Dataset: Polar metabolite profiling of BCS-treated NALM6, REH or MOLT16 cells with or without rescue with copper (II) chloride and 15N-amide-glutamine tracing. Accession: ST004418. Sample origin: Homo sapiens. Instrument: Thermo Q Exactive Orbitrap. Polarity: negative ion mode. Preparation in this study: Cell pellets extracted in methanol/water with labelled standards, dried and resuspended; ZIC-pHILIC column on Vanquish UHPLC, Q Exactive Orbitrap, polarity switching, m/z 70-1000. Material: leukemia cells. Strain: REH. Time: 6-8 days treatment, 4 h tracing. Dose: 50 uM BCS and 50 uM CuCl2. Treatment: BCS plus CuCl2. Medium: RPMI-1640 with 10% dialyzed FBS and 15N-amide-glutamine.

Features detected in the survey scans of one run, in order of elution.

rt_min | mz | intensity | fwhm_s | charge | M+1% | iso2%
8.35 | 277.038 | 8.9e5 | 4 | 1 | 13 | -
8.35 | 274.001 | 8.7e5 | 3 | 1 | 11 | 10
8.35 | 291.084 | 8.6e5 | 7 | - | - | -
8.35 | 380.053 | 7.6e5 | 3 | - | - | -
8.35 | 362.042 | 7.4e5 | 4 | - | - | -
8.35 | 245.972 | 6.9e5 | 3 | - | - | -
8.35 | 228.014 | 6.8e5 | 3 | - | - | -
8.35 | 362.054 | 6.4e5 | 4 | - | - | -
8.35 | 321.045 | 6.2e5 | 6 | - | - | -
8.35 | 395.174 | 5.7e5 | 3 | - | - | -
8.35 | 261.981 | 5.7e5 | 3 | - | - | -
8.35 | 362.085 | 5.5e5 | 3 | - | - | -
8.35 | 558.998 | 5.0e5 | 3 | - | - | -
8.35 | 410.960 | 4.8e5 | 4 | - | - | -
8.35 | 398.957 | 4.8e5 | 2 | - | - | -
8.35 | 290.100 | 4.1e5 | 3 | - | - | -
8.35 | 625.950 | 3.8e5 | 2 | - | - | -
8.35 | 409.044 | 3.7e5 | 5 | - | - | -
8.35 | 390.049 | 3.6e5 | 5 | - | - | -
8.35 | 391.034 | 3.6e5 | 5 | - | - | -
8.35 | 320.063 | 3.4e5 | 7 | - | - | -
8.35 | 242.982 | 3.3e5 | 2 | - | - | -
8.35 | 416.948 | 3.3e5 | 3 | - | - | -
8.35 | 349.015 | 3.3e5 | 6 | - | - | -
8.35 | 394.751 | 3.1e5 | 4 | - | - | -
8.35 | 351.012 | 2.9e5 | 6 | - | - | -
8.35 | 664.119 | 2.8e5 | 7 | - | - | -
8.35 | 233.982 | 2.8e5 | 3 | - | - | -
8.35 | 352.070 | 2.7e5 | 6 | - | - | -
8.35 | 361.058 | 2.7e5 | 6 | - | - | -
8.35 | 293.050 | 2.7e5 | 7 | - | - | -
8.35 | 379.069 | 2.5e5 | 3 | - | - | -
8.35 | 379.033 | 2.4e5 | 6 | - | - | -
8.35 | 394.764 | 2.4e5 | 4 | - | - | -
8.35 | 331.049 | 2.4e5 | 6 | - | - | -
8.35 | 245.982 | 2.3e5 | 4 | - | - | -
8.35 | 276.041 | 2.3e5 | 5 | - | - | -
8.35 | 227.005 | 2.3e5 | 4 | - | - | -
8.35 | 231.032 | 2.2e5 | 7 | - | - | -
8.35 | 290.057 | 2.2e5 | 7 | - | - | -
8.35 | 352.058 | 2.2e5 | 7 | - | - | -
8.35 | 477.070 | 2.0e5 | 6 | - | - | -
8.35 | 366.971 | 2.0e5 | 7 | - | - | -
8.35 | 292.068 | 1.9e5 | 7 | - | - | -
8.35 | 527.027 | 1.8e5 | 5 | - | - | -
8.35 | 431.077 | 1.8e5 | 7 | - | - | -
8.35 | 152.990 | 2.7e6 | 6 | - | - | -
8.35 | 182.011 | 2.7e6 | 6 | - | - | -
8.35 | 160.993 | 1.4e6 | 4 | - | - | -
8.35 | 181.993 | 1.4e6 | 4 | - | - | -
8.35 | 309.054 | 1.1e6 | 7 | - | - | -
8.35 | 111.010 | 1.1e6 | 15 | - | - | -
8.35 | 213.983 | 1.0e6 | 7 | - | - | -
8.35 | 291.054 | 9.2e5 | 4 | - | - | -
8.35 | 110.993 | 7.6e5 | 4 | - | - | -
8.35 | 353.054 | 7.1e5 | 7 | 1 | 12 | -
8.35 | 249.043 | 6.9e5 | 3 | - | - | -
8.35 | 262.062 | 6.3e5 | 7 | - | - | -
8.35 | 229.977 | 5.7e5 | 4 | - | - | -
8.35 | 168.985 | 5.0e5 | 9 | - | - | -
8.35 | 323.008 | 4.4e5 | 7 | - | - | -
8.35 | 291.073 | 4.1e5 | 7 | - | - | -
8.35 | 229.959 | 4.0e5 | 4 | - | - | -
8.35 | 109.042 | 3.6e5 | 7 | - | - | -
8.35 | 167.006 | 3.1e5 | 6 | - | - | -
8.35 | 302.052 | 2.8e5 | 7 | - | - | -
8.35 | 185.988 | 2.8e5 | 4 | - | - | -
8.35 | 148.995 | 2.6e5 | 4 | - | - | -
8.35 | 357.058 | 2.6e5 | 6 | - | - | -
8.35 | 311.068 | 2.3e5 | 7 | - | - | -
8.35 | 234.063 | 2.3e5 | 7 | - | - | -
8.35 | 259.046 | 2.3e5 | 7 | - | - | -
8.35 | 322.994 | 2.3e5 | 7 | - | - | -
8.35 | 305.033 | 2.3e5 | 4 | - | - | -
8.35 | 247.047 | 2.2e5 | 7 | - | - | -
8.35 | 161.028 | 2.2e5 | 6 | - | - | -
8.35 | 295.013 | 2.1e5 | 7 | - | - | -
8.35 | 350.054 | 1.9e5 | 7 | - | - | -
8.38 | 277.057 | 4.3e5 | 7 | - | - | -
8.38 | 348.057 | 3.1e5 | 6 | - | - | -
8.38 | 249.026 | 2.8e5 | 7 | - | - | -
8.38 | 263.041 | 2.7e5 | 4 | - | - | -
8.38 | 449.075 | 2.7e5 | 7 | - | - | -
8.38 | 242.177 | 2.1e5 | 7 | - | - | -
8.42 | 88.004 | 2.2e6 | 13 | - | - | -
8.42 | 75.009 | 1.4e6 | 6 | - | - | -
8.45 | 281.052 | 2.0e6 | 7 | - | - | -
8.45 | 99.009 | 1.4e6 | 12 | - | - | -
8.45 | 229.987 | 3.4e5 | 7 | - | - | -
8.45 | 110.026 | 2.2e5 | 7 | - | - | -
8.47 | 320.999 | 7.0e5 | 6 | - | - | -
8.47 | 181.993 | 2.7e5 | 6 | - | - | -
8.47 | 126.021 | 2.3e5 | 7 | - | - | -
8.47 | 148.995 | 2.3e5 | 6 | - | - | -
8.47 | 170.011 | 1.7e5 | 6 | - | - | -
8.49 | 337.058 | 1.9e6 | 4 | 1 | 12 | -
8.49 | 278.057 | 1.8e6 | 7 | - | - | -
8.49 | 309.063 | 1.5e6 | 6 | - | - | -
8.49 | 381.049 | 1.2e6 | 4 | - | - | -
8.49 | 323.044 | 1.2e6 | 4 | - | - | -
8.49 | 364.991 | 1.0e6 | 3 | - | - | -
8.49 | 362.054 | 8.4e5 | 4 | - | - | -
8.49 | 261.062 | 7.8e5 | 3 | 1 | 19 | 78
8.49 | 357.058 | 6.6e5 | 9 | - | - | -
8.49 | 334.059 | 5.6e5 | 10 | - | - | -
8.49 | 358.040 | 5.1e5 | 12 | - | - | -
8.49 | 262.057 | 5.1e5 | 6 | - | - | -
8.49 | 348.058 | 3.9e5 | 15 | - | - | -
8.49 | 350.054 | 3.5e5 | 4 | - | - | -
8.49 | 426.938 | 3.5e5 | 3 | - | - | -
8.49 | 286.057 | 3.4e5 | 4 | - | - | -
8.49 | 302.052 | 3.4e5 | 14 | - | - | -
8.49 | 275.014 | 2.9e5 | 15 | - | - | -
8.49 | 403.061 | 2.7e5 | 10 | - | - | -
8.49 | 341.975 | 2.6e5 | 10 | - | - | -
8.49 | 263.041 | 2.6e5 | 10 | - | - | -
8.49 | 230.068 | 2.4e5 | 15 | - | - | -
8.49 | 333.064 | 2.0e5 | 7 | - | - | -
8.49 | 380.987 | 1.9e5 | 7 | - | - | -
8.49 | 259.046 | 1.8e5 | 15 | - | - | -
8.49 | 331.029 | 1.7e5 | 10 | - | - | -
8.50 | 138.021 | 2.7e6 | 16 | - | - | -
8.50 | 336.058 | 9.6e5 | 10 | - | - | -
8.50 | 355.053 | 8.1e5 | 6 | - | - | -
8.50 | 145.003 | 6.5e5 | 15 | - | - | -
8.50 | 394.990 | 3.4e5 | 8 | - | - | -
8.50 | 380.053 | 3.1e5 | 15 | - | - | -
8.50 | 140.985 | 2.7e5 | 6 | - | - | -
8.50 | 282.055 | 2.6e5 | 9 | - | - | -
8.50 | 361.058 | 2.5e5 | 11 | - | - | -
8.50 | 405.068 | 2.2e5 | 10 | - | - | -
8.50 | 156.031 | 2.2e5 | 6 | - | - | -
8.50 | 292.068 | 2.1e5 | 15 | - | - | -
8.50 | 351.012 | 1.8e5 | 18 | - | - | -
8.50 | 366.971 | 1.8e5 | 7 | - | - | -
8.50 | 347.062 | 1.7e5 | 7 | - | - | -
8.50 | 410.961 | 1.7e5 | 5 | - | - | -
8.52 | 259.985 | 7.4e5 | 6 | - | - | -
8.52 | 291.053 | 5.0e5 | 10 | - | - | -
8.54 | 540.988 | 3.7e5 | 7 | - | - | -
8.55 | 365.993 | 1.7e6 | 6 | 1 | 21 | -
8.55 | 316.036 | 1.3e6 | 6 | - | - | -
8.55 | 195.812 | 7.9e5 | 16 | - | - | -
8.55 | 199.806 | 5.1e5 | 16 | - | - | -
8.55 | 297.006 | 3.3e5 | 6 | - | - | -
8.55 | 273.043 | 2.8e5 | 7 | - | - | -
8.55 | 410.047 | 2.4e5 | 10 | - | - | -
8.57 | 423.005 | 5.9e5 | 6 | - | - | -
8.57 | 277.944 | 2.1e5 | 5 | - | - | -
8.57 | 390.049 | 2.2e6 | 6 | 1 | 11 | -
8.57 | 351.038 | 2.0e6 | 8 | - | - | -
8.57 | 288.041 | 1.6e6 | 11 | - | - | -
8.57 | 222.992 | 1.5e6 | 4 | - | - | -
8.57 | 229.977 | 1.5e6 | 7 | - | - | -
8.57 | 127.005 | 1.2e6 | 13 | - | - | -
8.57 | 378.037 | 1.1e6 | 7 | - | - | -
8.57 | 382.966 | 1.1e6 | 19 | 1 | 15 | -
8.57 | 361.023 | 1.0e6 | 6 | - | - | -
8.57 | 298.026 | 9.9e5 | 6 | - | - | -
8.57 | 301.038 | 9.4e5 | 6 | 1 | 12 | 15
8.57 | 235.047 | 9.3e5 | 9 | - | - | -
8.57 | 249.026 | 9.1e5 | 10 | - | - | -
8.57 | 375.999 | 8.3e5 | 8 | - | - | -
8.57 | 406.044 | 8.0e5 | 9 | - | - | -
8.57 | 389.053 | 7.8e5 | 7 | - | - | -
8.57 | 277.057 | 6.8e5 | 14 | - | - | -
8.57 | 316.068 | 6.7e5 | 15 | - | - | -
8.57 | 226.013 | 6.3e5 | 16 | - | - | -
8.57 | 132.869 | 6.1e5 | 6 | - | - | -
8.57 | 313.018 | 6.1e5 | 12 | 1 | 17 | 72
8.57 | 305.016 | 6.0e5 | 9 | - | - | -
8.57 | 333.028 | 5.9e5 | 10 | - | - | -
8.57 | 86.001 | 5.5e5 | 10 | - | - | -
8.57 | 350.042 | 5.5e5 | 6 | - | - | -
8.57 | 140.985 | 5.4e5 | 9 | - | - | -
8.57 | 124.000 | 5.3e5 | 15 | - | - | -
8.57 | 245.972 | 5.3e5 | 5 | - | - | -
8.57 | 305.032 | 5.2e5 | 10 | - | - | -
8.57 | 162.042 | 4.8e5 | 9 | - | - | -
8.57 | 371.047 | 4.7e5 | 11 | - | - | -
8.57 | 321.047 | 4.4e5 | 12 | - | - | -
8.57 | 377.000 | 4.1e5 | 5 | - | - | -
8.57 | 378.049 | 3.5e5 | 10 | - | - | -
8.57 | 408.047 | 3.3e5 | 11 | - | - | -
8.57 | 347.043 | 3.3e5 | 9 | - | - | -
8.57 | 283.988 | 3.2e5 | 4 | - | - | -
8.57 | 407.064 | 3.2e5 | 13 | - | - | -
8.57 | 435.060 | 3.1e5 | 10 | - | - | -
8.57 | 259.027 | 3.0e5 | 6 | - | - | -
8.57 | 293.052 | 3.0e5 | 14 | - | - | -
8.57 | 405.048 | 2.8e5 | 7 | - | - | -
8.57 | 332.992 | 2.8e5 | 5 | - | - | -
8.57 | 73.030 | 2.7e5 | 7 | - | - | -
8.57 | 491.049 | 2.6e5 | 7 | - | - | -
8.57 | 287.022 | 2.6e5 | 5 | - | - | -
8.57 | 346.059 | 2.6e5 | 6 | - | - | -
8.57 | 360.039 | 2.5e5 | 8 | - | - | -
8.57 | 422.005 | 2.5e5 | 7 | - | - | -
8.57 | 349.022 | 2.4e5 | 5 | - | - | -
8.57 | 247.995 | 2.4e5 | 12 | - | - | -
